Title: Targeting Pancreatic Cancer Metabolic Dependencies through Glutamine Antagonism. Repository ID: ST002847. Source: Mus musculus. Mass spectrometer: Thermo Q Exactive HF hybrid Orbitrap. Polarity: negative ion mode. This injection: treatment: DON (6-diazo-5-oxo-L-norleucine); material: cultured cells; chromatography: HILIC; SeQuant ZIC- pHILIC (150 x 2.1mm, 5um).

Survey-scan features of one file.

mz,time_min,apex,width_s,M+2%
94.9630,5.09,3.3e4,10,-
121.9897,5.09,2.7e4,14,-
116.9274,5.14,5.3e4,17,-
106.0398,5.16,1.8e5,6,-
107.0351,5.16,4.7e4,6,-
168.0656,5.21,2.1e5,17,-
85.0283,5.28,9.8e4,28,-
166.0142,5.30,6.1e4,21,-
137.0344,5.30,6.1e4,24,-
94.9625,5.30,4.0e4,21,-
231.1342,5.30,3.0e4,39,-
191.0818,5.32,8.1e4,27,-
121.9900,5.32,2.7e4,18,-
80.9640,5.37,1.9e5,26,-
166.0915,5.37,6.5e4,16,-
91.0364,5.42,3.7e4,25,-
139.0058,5.51,7.0e4,62,-
111.0403,5.56,4.3e4,9,-
114.0548,5.64,4.3e4,21,-
196.0399,5.67,2.0e5,22,-
121.9887,5.67,3.0e4,7,-
187.1080,5.69,7.9e4,32,-
166.0913,5.69,5.8e4,9,-
94.9960,5.69,4.2e4,10,-
115.0388,5.73,7.3e4,22,-
201.0873,5.73,6.2e4,26,-
139.0058,5.77,7.8e4,6,-
167.0567,5.82,1.2e5,192,-
217.1187,5.88,1.2e5,27,-
160.0604,5.99,3.9e4,17,-
160.0608,6.01,4.9e4,18,-
134.8641,6.03,1.5e5,75,-
168.0492,6.03,9.6e4,284,-
132.0113,6.05,1.0e5,16,-
218.1602,6.05,3.1e4,5,-
136.0182,6.08,4.2e4,18,-
218.0434,6.16,3.5e4,24,-
106.0396,6.21,3.7e4,5,-
185.0810,6.25,3.8e4,54,-
110.9529,6.25,3.3e4,10,-
136.8615,6.25,3.0e4,102,-
73.0283,6.28,7.2e4,15,-
152.0454,6.30,1.0e5,16,-
88.0391,6.30,9.9e4,37,-
166.0924,6.30,7.1e4,26,-
94.9963,6.30,5.1e4,23,-
218.1614,6.30,5.0e4,18,-
108.0554,6.30,4.7e4,18,-
91.0367,6.30,3.9e4,26,-
121.9891,6.32,5.4e4,7,-
95.9788,6.35,6.3e4,153,-
110.9537,6.35,3.7e4,16,-
120.0169,6.37,4.5e4,18,-
139.0058,6.39,1.0e5,37,-
172.9571,6.39,3.8e4,32,-
166.0149,6.44,7.1e4,34,-
94.9628,6.44,5.2e4,19,-
130.0496,6.46,1.2e5,21,-
307.1112,6.46,7.2e4,29,-
157.1224,6.46,3.6e4,32,-
121.9893,6.50,1.5e5,9,-
120.0177,6.50,5.5e4,15,-
166.0132,6.50,3.5e4,11,-
127.8963,6.50,3.3e4,20,-
139.0057,6.55,1.8e5,17,-
111.0395,6.55,8.0e4,9,-
110.9980,6.57,1.3e5,9,-
166.0176,6.57,4.1e4,18,-
129.0120,6.57,3.7e4,17,-
194.0241,6.57,3.4e4,19,-
111.0402,6.60,1.9e5,8,-
170.0197,6.60,1.4e5,17,-
205.8316,6.60,5.2e4,95,-
190.0169,6.60,4.9e4,11,-
181.0497,6.62,1.5e5,16,-
110.0235,6.62,9.8e4,20,-
434.1399,6.62,4.4e4,20,-
111.0080,6.62,4.0e4,20,-
82.9392,6.65,1.7e5,6,-
242.9940,6.65,1.1e5,17,-
243.1284,6.65,7.7e4,13,-
146.0445,6.65,7.2e4,21,-
84.9357,6.65,6.0e4,6,-
127.9825,6.65,5.3e4,6,-
94.9627,6.65,5.1e4,13,-
91.0051,6.65,3.9e4,8,-
78.0837,6.65,3.6e4,8,-
121.9660,6.65,3.2e4,13,-
122.0106,6.65,3.2e4,16,-
78.0724,6.65,2.7e4,8,-
200.0555,6.68,1.1e5,18,-
242.9915,6.68,1.0e5,11,-
78.0728,6.68,4.2e4,6,-
78.0610,6.68,3.4e4,8,-
487.9540,6.68,3.0e4,21,-
326.9171,6.68,2.8e4,14,-
265.0432,6.70,1.5e5,19,-
454.1486,6.70,8.6e4,20,-
203.8335,6.70,4.5e4,100,-
121.9669,6.70,4.4e4,11,-
78.0617,6.70,3.4e4,9,-
152.0345,6.70,2.9e4,19,-
82.9667,6.73,1.9e5,11,-
495.1158,6.73,1.8e5,20,-
84.9643,6.73,6.8e4,9,-
121.9682,6.73,4.6e4,5,-
122.0129,6.73,4.6e4,11,-
78.0849,6.73,3.8e4,9,-
509.1114,6.73,3.0e4,14,-
164.1083,6.76,8.7e4,6,-
121.9903,6.76,5.5e4,6,-
78.0625,6.76,4.7e4,12,-
494.1194,6.76,4.2e4,21,-
78.0854,6.76,4.0e4,9,-
78.0736,6.76,4.0e4,9,-
82.9395,6.78,1.7e5,11,-
94.9629,6.78,6.0e4,15,-
78.0628,6.78,4.1e4,21,-
78.0746,6.78,4.1e4,6,-
164.0335,6.80,9.8e4,15,-
174.0571,6.80,7.2e4,13,-
127.9831,6.80,6.7e4,15,-
121.9691,6.80,4.6e4,12,-
91.0055,6.80,3.4e4,13,-
121.9907,6.83,5.8e4,17,-
78.0746,6.83,3.9e4,10,-
78.0641,6.83,3.6e4,12,-
487.9634,6.83,3.1e4,21,-
78.0865,6.83,3.1e4,14,-
167.0568,6.86,9.7e4,7,-
166.0918,6.86,7.3e4,29,-
78.0855,6.86,4.4e4,23,-
122.0140,6.86,4.4e4,12,-
91.0364,6.86,4.2e4,42,-
156.0739,6.86,4.0e4,20,-
134.8643,6.86,3.3e4,17,-
173.0947,6.88,1.4e5,12,-
147.0439,6.88,1.2e5,14,-
156.0746,6.88,5.3e4,12,-
178.0169,6.88,4.2e4,14,-
121.9940,6.88,3.3e4,7,-
417.1626,6.88,3.1e4,19,-
379.0994,6.91,1.6e5,14,-
170.0198,6.91,1.3e5,21,-
164.0321,6.91,1.0e5,11,-
166.0158,6.91,7.2e4,28,-
174.0557,6.93,5.8e4,12,-
121.9700,6.93,3.9e4,11,-
135.0581,6.95,1.6e5,19,-
78.0626,6.95,4.1e4,16,-
157.0496,6.95,3.3e4,51,-
122.0125,6.97,3.6e4,8,-
121.9677,6.97,3.2e4,10,-
346.1178,6.99,6.4e4,20,-
127.9825,6.99,6.2e4,20,-
129.0121,6.99,4.0e4,32,-
136.0268,6.99,4.0e4,15,-
89.0380,6.99,3.8e4,5,-
223.9629,6.99,3.3e4,20,-
293.0509,7.03,7.0e4,12,-
74.0236,7.03,3.2e4,24,-
199.0366,7.05,7.5e4,20,-
203.1027,7.08,5.7e4,26,-
121.9921,7.08,4.3e4,9,-
78.0630,7.08,3.6e4,12,-
78.0751,7.10,3.0e4,9,-
116.9272,7.12,6.5e4,9,-
121.9686,7.12,4.3e4,11,-
78.0735,7.12,3.7e4,11,-
165.0744,7.12,3.0e4,8,-
487.9594,7.14,2.7e4,25,-
189.0566,7.17,1.3e5,13,-
135.0021,7.17,7.9e4,5,-
121.9907,7.17,6.0e4,10,-
78.0851,7.17,4.7e4,14,-
244.1293,7.17,3.2e4,32,-
188.0600,7.17,2.9e4,12,-
166.0926,7.19,7.1e4,5,-
122.0134,7.19,4.7e4,19,-
121.9689,7.19,4.5e4,5,-
187.0409,7.21,2.0e5,12,-
157.0125,7.21,4.9e4,5,-
78.0741,7.21,4.2e4,9,-
143.1064,7.21,3.4e4,108,-
122.0122,7.23,4.9e4,16,-
78.0846,7.23,3.9e4,6,-
288.9850,7.23,3.8e4,15,-
78.0628,7.23,3.5e4,8,-
172.0600,7.23,3.5e4,20,-
226.0820,7.23,2.9e4,20,-
140.0708,7.25,6.6e4,8,-
128.0349,7.25,6.0e4,47,-
172.0609,7.25,4.3e4,20,-
78.0744,7.25,3.5e4,9,-
186.0442,7.25,3.3e4,14,-
186.1125,7.27,1.0e5,18,-
87.0076,7.27,8.2e4,24,-
134.8643,7.27,7.3e4,13,-
203.8334,7.27,5.1e4,24,-
121.9675,7.27,4.8e4,9,-
